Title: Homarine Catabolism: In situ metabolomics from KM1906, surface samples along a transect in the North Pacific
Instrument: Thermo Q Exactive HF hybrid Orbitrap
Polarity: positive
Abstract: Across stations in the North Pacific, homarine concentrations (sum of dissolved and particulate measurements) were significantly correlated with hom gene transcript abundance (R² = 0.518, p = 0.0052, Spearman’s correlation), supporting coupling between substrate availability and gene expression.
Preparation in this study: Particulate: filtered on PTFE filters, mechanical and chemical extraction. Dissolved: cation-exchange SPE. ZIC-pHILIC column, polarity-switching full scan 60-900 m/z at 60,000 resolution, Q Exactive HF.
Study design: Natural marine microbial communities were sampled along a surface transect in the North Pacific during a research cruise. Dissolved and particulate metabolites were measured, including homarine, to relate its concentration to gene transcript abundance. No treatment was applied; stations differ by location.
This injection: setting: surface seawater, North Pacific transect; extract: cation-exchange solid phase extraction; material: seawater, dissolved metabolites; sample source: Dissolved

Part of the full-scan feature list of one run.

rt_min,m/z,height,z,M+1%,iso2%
0.05,214.089,4.0e8,1,11,4
0.05,158.027,3.6e7,1,6,4
0.05,141.000,1.1e7,1,5,-
0.05,95.050,8.1e6,-,-,-
0.05,212.074,4.3e6,1,9,-
0.05,77.039,2.5e6,-,-,-
0.05,105.045,1.7e6,-,-,-
0.05,71.050,1.3e6,-,-,-
0.05,219.047,1.2e6,-,-,-
0.05,170.027,8.1e5,-,-,-
0.05,230.085,5.6e5,-,-,-
0.05,99.081,5.2e5,-,-,-
0.05,97.065,4.0e5,-,-,-
0.05,113.060,3.5e5,-,-,-
0.05,81.070,3.1e5,-,-,-
0.05,214.906,3.0e5,-,-,-
0.05,151.112,2.1e5,-,-,-
0.05,84.045,1.6e5,-,-,-
0.07,231.116,2.7e7,1,11,4
0.07,228.069,1.7e6,1,11,-
0.07,60.045,1.6e6,-,-,-
0.07,61.040,1.5e6,-,-,-
0.07,100.076,1.2e6,-,-,-
0.07,119.069,1.1e6,-,-,-
0.07,236.072,1.0e6,-,-,-
0.07,210.058,1.0e6,-,-,-
0.07,102.092,8.8e5,-,-,-
0.07,74.061,7.2e5,-,-,-
0.07,89.035,5.8e5,-,-,-
0.07,91.042,2.8e5,-,-,-
0.07,226.053,2.7e5,-,-,-
0.07,136.022,1.8e5,-,-,-
0.07,72.045,1.3e5,-,-,-
0.07,99.056,1.3e5,-,-,-
0.07,177.055,1.1e5,-,-,-
0.07,128.107,1.0e5,-,-,-
0.08,113.108,1.8e8,-,-,-
0.08,111.092,9.1e7,-,-,-
0.08,139.123,5.0e7,-,-,-
0.08,96.081,4.0e7,-,-,-
0.08,88.076,2.2e7,1,5,-
0.08,132.102,1.9e7,-,-,-
0.08,114.092,1.6e7,-,-,-
0.08,116.107,1.4e7,-,-,-
0.08,112.076,9.0e6,-,-,-
0.08,98.097,8.7e6,-,-,-
0.08,70.066,5.9e6,-,-,-
0.08,100.113,5.4e6,-,-,-
0.08,131.118,2.5e6,-,-,-
0.08,97.077,2.1e6,-,-,-
0.08,86.061,1.3e6,-,-,-
0.08,94.066,1.3e6,-,-,-
0.08,154.134,1.2e6,-,-,-
0.08,85.077,9.9e5,-,-,-
0.08,144.138,9.2e5,-,-,-
0.08,90.092,8.5e5,-,-,-
0.08,142.123,8.2e5,-,-,-
0.08,80.050,6.1e5,-,-,-
0.08,99.092,5.2e5,-,-,-
0.08,86.097,3.6e5,-,-,-
0.08,227.363,2.8e5,-,-,-
0.08,84.081,1.8e5,-,-,-
0.08,93.022,1.6e5,-,-,-
0.08,123.964,1.4e5,-,-,-
0.08,215.164,1.2e5,-,-,-
0.10,74.097,9.4e7,1,4,-
0.10,72.081,4.6e7,1,4,-
0.10,89.108,1.2e6,-,-,-
0.10,62.982,2.4e5,-,-,-
0.10,273.127,1.6e5,-,-,-
0.10,73.077,1.1e5,-,-,-
0.11,128.954,1.1e6,-,-,-
0.13,88.096,8.6e4,-,-,-
0.13,133.134,7.8e4,-,-,-
0.14,194.085,4.0e5,1,10,-
0.14,383.400,2.7e5,-,-,-
0.16,284.197,4.6e5,-,-,-
0.16,339.264,4.3e5,1,22,-
0.16,324.077,3.2e5,-,-,-
0.16,363.088,9.5e4,-,-,-
0.17,520.356,2.0e5,1,30,-
0.17,257.153,8.9e4,-,-,-
0.22,61.040,8.8e4,-,-,-
0.24,285.200,8.4e4,-,-,-
0.28,269.035,3.7e5,-,-,-
0.30,296.046,4.3e6,-,-,-
0.30,112.076,4.2e5,-,-,-
0.30,98.097,3.7e5,-,-,-
0.36,341.104,8.5e5,1,7,-
0.36,286.117,1.3e5,-,-,-
0.38,297.050,1.7e5,-,-,-
0.63,85.077,1.5e5,-,-,-
0.75,98.097,1.9e5,-,-,-
0.82,241.059,8.4e4,-,-,-
0.94,89.108,2.8e5,-,-,-
1.19,88.113,1.2e5,-,-,-
1.44,112.062,1.2e5,-,-,-
1.46,647.459,1.9e5,1,39,8
1.46,708.512,9.7e4,1,57,-
1.52,488.301,9.1e4,1,42,-
